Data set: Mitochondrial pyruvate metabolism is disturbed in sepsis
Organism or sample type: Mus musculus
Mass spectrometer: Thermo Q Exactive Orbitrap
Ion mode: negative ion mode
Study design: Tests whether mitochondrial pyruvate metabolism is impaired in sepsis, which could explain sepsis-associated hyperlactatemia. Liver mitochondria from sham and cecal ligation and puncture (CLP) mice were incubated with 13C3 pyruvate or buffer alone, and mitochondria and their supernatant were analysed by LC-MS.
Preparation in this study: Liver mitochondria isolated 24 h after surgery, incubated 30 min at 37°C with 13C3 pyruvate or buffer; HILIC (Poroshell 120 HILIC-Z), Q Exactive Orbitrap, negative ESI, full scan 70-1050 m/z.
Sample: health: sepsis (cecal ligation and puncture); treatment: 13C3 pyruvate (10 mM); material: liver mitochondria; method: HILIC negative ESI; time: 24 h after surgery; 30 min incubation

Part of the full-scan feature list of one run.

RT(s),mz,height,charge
166,187.108,6.2e5,-
166,210.999,5.0e5,-
175,236.970,6.9e6,-
175,161.045,4.3e6,-
175,243.061,2.4e6,1
177,452.133,6.2e6,1
179,236.970,6.9e6,-
181,141.017,8.4e6,-
181,161.045,4.4e6,-
181,211.063,5.4e5,-
186,208.059,1.0e6,-
188,141.017,8.5e6,-
188,208.069,1.0e6,-
189,151.026,8.3e5,-
192,212.074,1.4e7,-
193,236.970,6.7e6,-
193,119.035,1.9e6,-
195,161.045,4.5e6,-
199,212.074,1.4e7,-
202,236.970,6.2e6,-
207,141.017,9.6e6,-
207,116.928,6.7e6,-
207,236.970,6.3e6,-
207,161.045,4.2e6,-
207,221.957,1.5e6,-
207,271.939,1.4e6,-
210,236.970,6.5e6,-
210,141.017,9.2e6,-
212,212.074,1.5e7,-
214,141.017,9.2e6,-
214,236.970,6.6e6,-
214,116.928,6.4e6,-
219,141.017,9.7e6,-
222,236.970,6.1e6,-
223,116.928,6.6e6,-
223,234.975,1.5e7,-
223,212.074,1.4e7,-
223,208.060,8.3e5,-
224,161.045,4.0e6,-
226,141.017,1.0e7,-
226,236.970,5.9e6,-
232,212.074,1.4e7,-
233,236.970,6.2e6,-
233,117.929,8.0e5,-
234,116.928,6.9e6,-
234,161.045,4.0e6,-
234,155.002,3.0e6,1
234,217.002,2.5e6,-
234,127.001,1.1e6,-
235,212.074,1.5e7,-
236,234.975,1.4e7,-
237,236.970,5.5e6,-
238,317.975,1.5e6,1
238,316.977,9.6e5,1
240,234.975,1.4e7,-
240,236.970,5.7e6,-
240,220.959,6.9e5,-
247,141.017,9.4e6,-
249,235.973,1.5e7,-
250,236.970,5.5e6,-
250,307.988,3.6e6,-
252,307.988,4.4e6,-
252,235.973,1.4e7,-
252,234.975,1.4e7,-
255,141.017,8.5e6,-
255,114.056,2.1e6,-
256,307.988,5.4e6,-
256,161.045,4.1e6,-
258,79.957,4.6e6,-
260,234.975,1.4e7,-
260,307.988,6.8e6,-
261,79.957,4.7e6,-
263,476.144,5.4e5,-
264,236.970,5.5e6,-
264,156.012,2.1e6,1
264,267.072,2.0e6,-
265,235.973,1.3e7,-
265,234.975,1.2e7,-
268,131.035,1.3e6,1
270,236.970,4.4e6,-
270,161.045,3.6e6,-
270,307.988,1.0e7,-
273,79.957,6.2e6,-
273,114.056,2.3e6,-
274,234.975,1.2e7,-
274,235.973,1.2e7,-
274,211.063,1.7e6,-
276,236.970,4.8e6,-
276,385.022,2.9e6,-
277,161.045,4.2e6,-
277,119.035,2.1e6,-
277,131.035,1.6e6,-
277,208.069,2.8e6,-
281,101.024,2.3e6,-
285,155.002,2.2e6,-
285,79.957,7.7e6,-
286,161.045,3.7e6,-
288,156.012,1.8e6,-
289,114.056,2.1e6,-
290,79.957,1.0e7,-
